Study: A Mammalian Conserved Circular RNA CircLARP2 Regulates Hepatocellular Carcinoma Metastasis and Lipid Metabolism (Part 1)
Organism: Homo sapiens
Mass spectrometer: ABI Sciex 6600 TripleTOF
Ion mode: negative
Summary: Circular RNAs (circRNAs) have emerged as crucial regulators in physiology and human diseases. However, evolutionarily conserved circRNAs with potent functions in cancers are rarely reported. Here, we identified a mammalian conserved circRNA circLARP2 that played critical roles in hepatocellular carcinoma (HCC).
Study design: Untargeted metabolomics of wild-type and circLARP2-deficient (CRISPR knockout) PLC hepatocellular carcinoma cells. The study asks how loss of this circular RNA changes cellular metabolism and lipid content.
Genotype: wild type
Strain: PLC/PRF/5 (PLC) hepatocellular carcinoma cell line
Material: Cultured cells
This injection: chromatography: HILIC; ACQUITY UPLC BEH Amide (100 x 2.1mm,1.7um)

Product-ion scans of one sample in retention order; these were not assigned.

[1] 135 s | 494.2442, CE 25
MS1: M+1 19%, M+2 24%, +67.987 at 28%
112.984 / 33; 116.125 / 39; 174.957 / 58; 196.038 / 147; 215.757 / 60; 224.070 / 71; 269.249 / 765; 282.136 / 34; 375.232 / 48; 419.090 / 35; 436.285 / 1000; 494.242 / 211

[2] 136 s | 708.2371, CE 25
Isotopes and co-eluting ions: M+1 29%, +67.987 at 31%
112.985 / 343; 215.799 / 103; 354.998 / 55; 375.229 / 73; 436.284 / 1000; 504.269 / 307; 517.470 / 64; 706.680 / 66

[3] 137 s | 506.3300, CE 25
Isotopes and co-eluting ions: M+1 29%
125.921 / 35; 224.070 / 63; 253.114 / 31; 281.250 / 1000; 376.239 / 32; 438.291 / 264; 506.329 / 248

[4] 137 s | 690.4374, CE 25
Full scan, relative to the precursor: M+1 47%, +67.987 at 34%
112.985 / 257; 125.097 / 524; 141.834 / 101; 201.114 / 1000; 206.081 / 98; 213.801 / 420; 281.250 / 735; 304.916 / 191; 398.009 / 102; 418.821 / 106; 690.441 / 249

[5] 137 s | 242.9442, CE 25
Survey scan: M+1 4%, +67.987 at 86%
146.961 / 261; 174.956 / 1000

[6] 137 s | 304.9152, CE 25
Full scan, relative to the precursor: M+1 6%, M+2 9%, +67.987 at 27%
146.961 / 164; 174.956 / 1000; 304.915 / 37

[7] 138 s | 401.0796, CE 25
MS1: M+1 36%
100.075 / 117; 112.985 / 920; 174.956 / 122; 180.974 / 189; 248.911 / 200; 264.940 / 204; 265.258 / 129; 313.101 / 378; 331.111 / 1000; 357.090 / 906

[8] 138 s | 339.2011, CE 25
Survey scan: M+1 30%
128.849 / 55; 187.785 / 42; 203.938 / 69; 213.982 / 142; 254.921 / 46; 266.210 / 45; 270.890 / 51; 292.909 / 61; 301.902 / 47; 339.201 / 1000

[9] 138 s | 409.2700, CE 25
78.958 / 24; 110.985 / 130; 148.956 / 21; 215.985 / 22; 278.917 / 90; 377.245 / 20; 409.273 / 1000

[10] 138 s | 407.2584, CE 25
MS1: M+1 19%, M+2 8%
78.958 / 74; 87.090 / 38; 110.985 / 171; 167.011 / 406; 239.238 / 96; 270.889 / 40; 339.205 / 43; 353.085 / 40; 407.258 / 1000

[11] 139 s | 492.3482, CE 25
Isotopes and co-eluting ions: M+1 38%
78.958 / 55; 101.859 / 16; 125.845 / 17; 168.043 / 49; 174.956 / 33; 288.937 / 61; 295.266 / 98; 301.946 / 22; 356.389 / 17; 403.263 / 53; 424.057 / 18; 492.349 / 1000

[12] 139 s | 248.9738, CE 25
112.985 / 996; 180.912 / 168; 180.924 / 92; 248.974 / 1000

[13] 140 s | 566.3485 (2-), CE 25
89.004 / 44; 109.335 / 40; 117.569 / 48; 164.927 / 97; 214.428 / 91; 223.965 / 140; 224.069 / 60; 244.062 / 48; 279.992 / 53; 281.249 / 511; 294.887 / 130; 304.916 / 129; 506.327 / 736; 520.238 / 1000

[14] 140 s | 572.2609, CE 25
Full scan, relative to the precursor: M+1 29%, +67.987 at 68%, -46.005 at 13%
164.928 / 83; 174.957 / 66; 196.038 / 84; 216.058 / 51; 307.267 / 95; 372.039 / 55; 436.285 / 1000; 439.192 / 56; 504.264 / 105; 522.423 / 51; 527.876 / 58

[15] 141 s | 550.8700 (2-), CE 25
77.007 / 70; 89.169 / 81; 97.973 / 73; 115.208 / 68; 123.514 / 72; 217.614 / 93; 278.916 / 1000; 291.019 / 79; 300.399 / 91; 346.904 / 320; 414.893 / 253; 443.016 / 77; 490.334 / 182; 491.337 / 253; 612.990 / 94; 944.044 / 99

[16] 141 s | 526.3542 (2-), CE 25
92.209 / 67; 112.871 / 69; 145.674 / 82; 174.956 / 96; 214.490 / 205; 303.319 / 82; 466.331 / 1000; 480.251 / 241; 678.856 / 89

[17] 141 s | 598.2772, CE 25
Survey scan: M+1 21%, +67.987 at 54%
112.985 / 98; 135.075 / 68; 170.108 / 66; 174.957 / 82; 214.754 / 190; 299.697 / 62; 462.301 / 1000; 530.281 / 129

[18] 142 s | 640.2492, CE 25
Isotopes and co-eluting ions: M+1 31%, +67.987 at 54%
80.115 / 148; 112.985 / 207; 123.900 / 155; 174.957 / 205; 179.210 / 142; 213.750 / 213; 213.771 / 395; 312.210 / 152; 436.285 / 1000

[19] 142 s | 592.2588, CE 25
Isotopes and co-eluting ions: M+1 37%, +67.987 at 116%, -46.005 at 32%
91.087 / 115; 108.068 / 104; 122.030 / 106; 164.927 / 312; 174.956 / 270; 213.899 / 404; 223.964 / 261; 247.960 / 125; 304.916 / 321; 307.265 / 206; 419.742 / 138; 546.255 / 1000

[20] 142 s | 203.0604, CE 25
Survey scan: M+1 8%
114.938 / 90; 118.966 / 112; 156.999 / 82; 158.997 / 32; 161.013 / 1000; 203.061 / 235

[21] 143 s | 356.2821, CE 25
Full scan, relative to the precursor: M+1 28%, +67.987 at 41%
104.943 / 187; 112.985 / 315; 116.035 / 1000; 121.902 / 200; 158.978 / 229; 174.957 / 626; 200.243 / 191; 258.055 / 250; 288.938 / 652; 313.064 / 233; 356.283 / 701

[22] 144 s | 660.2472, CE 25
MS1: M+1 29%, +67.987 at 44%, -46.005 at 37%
84.906 / 128; 112.985 / 224; 171.102 / 252; 174.956 / 256; 223.964 / 285; 242.941 / 130; 244.755 / 129; 281.250 / 447; 304.916 / 204; 518.019 / 160; 546.255 / 1000; 614.252 / 147

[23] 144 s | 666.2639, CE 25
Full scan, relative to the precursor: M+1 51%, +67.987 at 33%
112.985 / 224; 120.003 / 98; 153.168 / 85; 162.906 / 101; 174.956 / 210; 196.039 / 102; 214.054 / 208; 321.898 / 104; 462.301 / 1000; 530.282 / 169

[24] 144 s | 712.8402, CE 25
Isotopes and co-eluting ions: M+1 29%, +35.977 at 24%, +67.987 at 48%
174.957 / 194; 304.915 / 1000; 321.793 / 95; 372.903 / 119; 440.829 / 124

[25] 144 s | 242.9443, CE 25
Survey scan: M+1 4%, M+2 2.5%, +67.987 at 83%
146.961 / 263; 174.956 / 1000

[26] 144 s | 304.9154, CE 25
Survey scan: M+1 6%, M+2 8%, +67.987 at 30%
146.961 / 171; 174.956 / 1000; 304.915 / 37

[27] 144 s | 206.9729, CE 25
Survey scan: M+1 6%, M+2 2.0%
118.992 / 139; 162.983 / 1000; 206.973 / 520

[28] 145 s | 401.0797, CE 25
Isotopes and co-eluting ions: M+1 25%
112.985 / 965; 174.956 / 203; 180.974 / 166; 194.116 / 134; 248.908 / 211; 264.877 / 176; 313.100 / 569; 331.111 / 1000; 333.002 / 195; 357.089 / 855

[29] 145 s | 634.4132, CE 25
112.985 / 69; 168.042 / 45; 171.103 / 1000; 174.956 / 53; 217.903 / 38; 252.166 / 38; 255.234 / 364; 278.916 / 59; 294.887 / 102; 362.876 / 59; 397.144 / 51; 480.316 / 47; 634.411 / 108

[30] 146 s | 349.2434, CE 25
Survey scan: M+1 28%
96.960 / 40; 146.962 / 29; 174.956 / 42; 212.932 / 81; 214.235 / 40; 214.257 / 82; 218.982 / 67; 248.925 / 65; 280.917 / 44; 290.936 / 61; 302.936 / 122; 320.946 / 81; 349.243 / 1000

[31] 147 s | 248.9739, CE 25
112.985 / 996; 180.912 / 142; 180.924 / 98; 248.974 / 1000

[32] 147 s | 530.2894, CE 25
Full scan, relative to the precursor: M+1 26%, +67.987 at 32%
81.873 / 52; 170.104 / 52; 174.956 / 186; 190.929 / 68; 196.038 / 133; 204.939 / 55; 213.866 / 208; 242.946 / 130; 258.927 / 53; 310.929 / 73; 333.283 / 131; 344.810 / 64; 462.300 / 1000; 502.057 / 55

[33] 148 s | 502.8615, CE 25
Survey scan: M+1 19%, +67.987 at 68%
158.019 / 66; 174.956 / 512; 198.060 / 77; 304.915 / 1000; 434.878 / 118; 434.967 / 78; 435.292 / 99; 472.169 / 88

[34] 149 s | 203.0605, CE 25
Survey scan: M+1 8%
114.938 / 84; 118.966 / 103; 156.999 / 78; 158.997 / 45; 161.013 / 1000; 201.045 / 34; 203.061 / 234

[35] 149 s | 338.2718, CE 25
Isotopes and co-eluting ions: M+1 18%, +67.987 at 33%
201.968 / 81; 215.759 / 128; 288.904 / 108; 338.272 / 1000

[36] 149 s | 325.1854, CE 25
126.904 / 59; 144.958 / 54; 146.960 / 117; 174.956 / 190; 176.167 / 62; 189.008 / 262; 213.045 / 50; 213.868 / 130; 305.827 / 60; 325.184 / 1000

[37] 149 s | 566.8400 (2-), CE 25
83.035 / 171; 98.282 / 177; 115.803 / 186; 193.093 / 177; 209.422 / 201; 214.888 / 237; 214.907 / 313; 224.088 / 194; 226.967 / 317; 278.915 / 258; 281.248 / 401; 294.886 / 1000; 304.915 / 591; 346.899 / 175; 362.879 / 226; 408.518 / 178; 430.876 / 269; 506.326 / 292; 889.567 / 203

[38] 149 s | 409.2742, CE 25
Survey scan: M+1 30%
174.955 / 89; 214.876 / 182; 250.920 / 118; 278.916 / 437; 409.274 / 1000

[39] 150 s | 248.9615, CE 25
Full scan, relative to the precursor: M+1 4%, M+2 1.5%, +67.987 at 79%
112.985 / 1000; 180.912 / 139; 180.923 / 104

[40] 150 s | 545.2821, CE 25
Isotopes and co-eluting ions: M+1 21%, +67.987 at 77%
117.131 / 37; 119.998 / 39; 135.150 / 38; 209.990 / 46; 278.915 / 194; 301.951 / 69; 408.874 / 94; 545.282 / 1000
